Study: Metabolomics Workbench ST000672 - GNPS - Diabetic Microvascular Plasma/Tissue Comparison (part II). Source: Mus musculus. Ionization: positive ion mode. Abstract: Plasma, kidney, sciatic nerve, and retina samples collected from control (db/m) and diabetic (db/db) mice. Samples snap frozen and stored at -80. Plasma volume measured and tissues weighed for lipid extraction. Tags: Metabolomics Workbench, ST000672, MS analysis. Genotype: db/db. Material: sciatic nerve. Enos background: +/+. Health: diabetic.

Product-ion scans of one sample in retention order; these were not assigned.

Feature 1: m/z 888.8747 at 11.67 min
Weak, 0-5% at m/z 561.5624 575.5027 603.6168 617.5452 689.6544 871.8436.
Medium, 5-25% at m/z 184.0727 591.5358 591.6066 601.5204 603.5294 615.5316 703.6585 871.7724.
Strong, 25-100% at m/z 589.5187 589.5894 617.6262 888.8632.

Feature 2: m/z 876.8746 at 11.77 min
Medium, 5-25% at m/z 575.5037 576.5066 579.5298 602.5184 605.5441 859.7717.
Strong, 25-100% at m/z 577.5184 603.5341.

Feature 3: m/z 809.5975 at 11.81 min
Weak, 0-5% at m/z 184.0739 626.5239 626.5823 629.6070 750.5067 750.5761 791.6573.
Medium, 5-25% at m/z 689.6407 711.6262.
Strong, 25-100% at m/z 809.5984.

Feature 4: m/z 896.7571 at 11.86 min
Medium, 5-25% at m/z 184.0744 207.9976 575.4963 623.5009 689.6412 711.6276 713.6258 809.6000 811.5958.
Strong, 25-100% at m/z 597.4891 599.5015 601.5176 837.6257 879.7433.

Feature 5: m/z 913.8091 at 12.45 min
Medium, 5-25% at m/z 544.3031 746.5356 826.6268 828.5303 828.5673 850.4878 853.4752 854.5920 895.6696 895.7371 896.6210 910.9064.
Strong, 25-100% at m/z 59.0634 826.5638 828.7082 853.5670 853.7151 855.7240.

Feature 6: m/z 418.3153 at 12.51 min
Weak, 0-5% at m/z 335.2044.
Medium, 5-25% at m/z 102.1283 383.3197 401.3428.
Strong, 25-100% at m/z 88.1136 418.3182.

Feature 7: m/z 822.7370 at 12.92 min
Medium, 5-25% at m/z 523.4717 551.5012 577.5166.
Strong, 25-100% at m/z 549.4867 822.7480.

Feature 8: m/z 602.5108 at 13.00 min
Weak, 0-5% at m/z 212.1173 417.2659 507.1562 525.2206 537.2477.
Strong, 25-100% at m/z 88.1136 602.5192.

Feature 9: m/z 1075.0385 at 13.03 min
Weak, 0-5% at m/z 551.5090 605.5492 689.6418 997.7935 1027.8381.
Medium, 5-25% at m/z 577.5181 773.7346 775.7540 801.7687.
Strong, 25-100% at m/z 1075.0338.

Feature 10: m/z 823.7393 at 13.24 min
Weak, 0-5% at m/z 764.5952.
Medium, 5-25% at m/z 523.4695 524.4739 551.5029 577.5184 763.4559.
Strong, 25-100% at m/z 549.4877 550.4925 552.5066 578.5227.

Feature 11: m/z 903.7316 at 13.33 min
Medium, 5-25% at m/z 601.5184 602.5214 605.5477 606.5533 886.7933.
Strong, 25-100% at m/z 603.5342 604.5368.

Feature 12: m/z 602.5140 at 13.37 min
Weak, 0-5% at m/z 212.1194 416.2649 507.1601 525.2155 525.9028 537.2603.
Strong, 25-100% at m/z 88.1138 602.5197.

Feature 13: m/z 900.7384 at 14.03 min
Medium, 5-25% at m/z 184.0740 883.7739.
Strong, 25-100% at m/z 601.5186 603.5345.

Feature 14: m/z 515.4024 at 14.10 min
Medium, 5-25% at m/z 55.0194 89.0063 89.1172 115.0204 125.1068 413.2650 455.2562.
Strong, 25-100% at m/z 88.1135 102.1290 143.0162 329.2122 414.2708 437.2148 455.2231.

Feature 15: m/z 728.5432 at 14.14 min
Weak, 0-5% at m/z 462.2991 710.5591.
Medium, 5-25% at m/z 390.2764 587.5372.
Strong, 25-100% at m/z 339.2891 728.5536.

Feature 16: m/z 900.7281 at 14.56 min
Medium, 5-25% at m/z 184.0733 883.7722.
Strong, 25-100% at m/z 601.5188 603.5320.

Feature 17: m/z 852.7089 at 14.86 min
Weak, 0-5% at m/z 551.5027 552.5066 553.5084 577.5198 711.6266 767.5976 783.5692 792.4532 793.5751 817.6603.
Medium, 5-25% at m/z 578.5211 579.5261.
Strong, 25-100% at m/z 852.7109.

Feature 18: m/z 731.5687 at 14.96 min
Weak, 0-5% at m/z 308.3031 341.2992.
Medium, 5-25% at m/z 294.3134 462.3007 633.5476 713.5679.
Strong, 25-100% at m/z 184.0726 339.2892 340.2927 392.2899 393.2948 590.5581.

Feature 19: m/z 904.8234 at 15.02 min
Weak, 0-5% at m/z 577.5184 602.5190 607.5555 631.5637 887.7990.
Medium, 5-25% at m/z 603.5325 604.5362.
Strong, 25-100% at m/z 605.5463 904.8248.

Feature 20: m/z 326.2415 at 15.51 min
Weak, 0-5% at m/z 102.1291 181.0157.
Medium, 5-25% at m/z 89.1166 107.9680 225.1595 239.1444 265.9592 284.1984 309.1656 309.2277.
Strong, 25-100% at m/z 88.1132 326.2454.

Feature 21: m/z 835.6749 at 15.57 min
Weak, 0-5% at m/z 184.0742 650.5221 662.6107 737.6357 748.4899 772.5198.
Medium, 5-25% at m/z 652.5987 776.5922.
Strong, 25-100% at m/z 835.6663.

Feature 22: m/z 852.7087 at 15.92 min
Weak, 0-5% at m/z 551.5034 552.5047 553.5088 574.5071 577.5189 711.6274 783.5773 792.4569 793.5633 817.6731.
Medium, 5-25% at m/z 578.5208 579.5258.
Strong, 25-100% at m/z 852.7126.

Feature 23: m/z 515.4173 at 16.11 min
Weak, 0-5% at m/z 55.0212 89.0077 89.1157 115.0217 125.1055 161.0235 321.2103 413.2675 437.2147 455.2702.
Medium, 5-25% at m/z 88.1133 102.1292 143.0157 329.2129 414.2709 455.2227.
Strong, 25-100% at m/z 515.4177.

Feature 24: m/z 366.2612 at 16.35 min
Medium, 5-25% at m/z 201.0465 366.2639.
Strong, 25-100% at m/z 88.1135 279.0934.

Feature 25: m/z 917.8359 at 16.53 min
Weak, 0-5% at m/z 59.0632 88.1135 618.5530 689.6406 776.6051 816.6465 822.4905 827.6581 830.5679 830.6500 832.5815 832.6592 835.6299 852.5228 854.5131 859.6862.
Medium, 5-25% at m/z 835.6664.
Strong, 25-100% at m/z 917.8280.

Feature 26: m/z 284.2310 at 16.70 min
Weak, 0-5% at m/z 114.9611.
Medium, 5-25% at m/z 133.0849 183.0778 183.1138 183.1498 197.1296 199.1796 201.1585 225.1224 239.1488 242.1520 249.1853 266.1876 267.1446 267.1957 267.2355.
Strong, 25-100% at m/z 88.1136 284.2328.

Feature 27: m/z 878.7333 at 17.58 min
Weak, 0-5% at m/z 576.5070 603.5347.
Medium, 5-25% at m/z 577.5192 578.5239 579.5292 604.5374 605.5462.
Strong, 25-100% at m/z 878.7252.

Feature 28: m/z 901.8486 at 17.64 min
Weak, 0-5% at m/z 184.0742.
Medium, 5-25% at m/z 884.7729.
Strong, 25-100% at m/z 601.5177 602.5207 603.5314 604.5355.

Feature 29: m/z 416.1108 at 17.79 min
Weak, 0-5% at m/z 102.1306.
Strong, 25-100% at m/z 88.1134 399.3318 416.1097.

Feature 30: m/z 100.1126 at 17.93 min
Weak, 0-5% at m/z 53.0425.
Strong, 25-100% at m/z 55.0578 83.0881 100.1139.

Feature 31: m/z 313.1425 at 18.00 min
Weak, 0-5% at m/z 239.0697.
Strong, 25-100% at m/z 91.0557 149.0237 205.0863 313.1443.

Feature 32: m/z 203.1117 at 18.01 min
Weak, 0-5% at m/z 185.0923.
Medium, 5-25% at m/z 100.9767 101.9491 143.0212 186.0805.
Strong, 25-100% at m/z 83.0007 101.0095 143.0557 203.1148.

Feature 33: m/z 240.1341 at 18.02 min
Weak, 0-5% at m/z 138.9700 139.0894 180.9818.
Medium, 5-25% at m/z 73.0273 84.0835 103.0774 149.0207 153.1059 155.0831 177.0536 195.1231 198.0969 198.1597 223.1253 223.1580.
Strong, 25-100% at m/z 85.0416 127.0875 240.1373.

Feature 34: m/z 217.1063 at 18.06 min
Weak, 0-5% at m/z 71.9563 100.0805 114.9177 118.0841 158.0181 173.0784 199.1491 200.0948.
Medium, 5-25% at m/z 54.9899 88.1162 109.0823 111.0444 155.0642 158.9923.
Strong, 25-100% at m/z 98.9776 157.0191 217.1055.

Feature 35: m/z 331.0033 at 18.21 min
Medium, 5-25% at m/z 59.0652 88.1136 91.0570 92.0610 174.9985 205.0860 206.0917 211.0621 254.9969 289.1438 312.9144.
Strong, 25-100% at m/z 98.9848 149.0270 150.0264 176.9877 253.0000 314.1483 331.0010.

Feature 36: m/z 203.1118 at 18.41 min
Weak, 0-5% at m/z 101.9493 102.0913.
Medium, 5-25% at m/z 143.0197 161.0666.
Strong, 25-100% at m/z 82.9994 101.0096 143.0555 203.1138.

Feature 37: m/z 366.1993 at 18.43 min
Medium, 5-25% at m/z 201.0481 223.1085 264.9532 282.1826.
Strong, 25-100% at m/z 88.1133 279.0948 366.2014.

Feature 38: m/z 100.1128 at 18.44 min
Weak, 0-5% at m/z 53.0421.
Strong, 25-100% at m/z 55.0579 83.0877 100.1139.

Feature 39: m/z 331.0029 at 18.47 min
Medium, 5-25% at m/z 88.1113 92.0587 174.9904 176.9905 270.9860 271.0907 296.2039 312.9231 313.1477.
Strong, 25-100% at m/z 91.0560 98.9847 149.0247 150.0262 205.0821 206.0907 252.9986 314.1484 331.0033.

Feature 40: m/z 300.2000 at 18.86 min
Medium, 5-25% at m/z 88.1135 89.0608 102.1294 133.0853 177.1101 180.9792 187.0017 188.0071 214.9535 240.0177 240.9877 247.2444 258.9740 265.2136 265.2547 283.2261 283.2629.
Strong, 25-100% at m/z 283.1762.
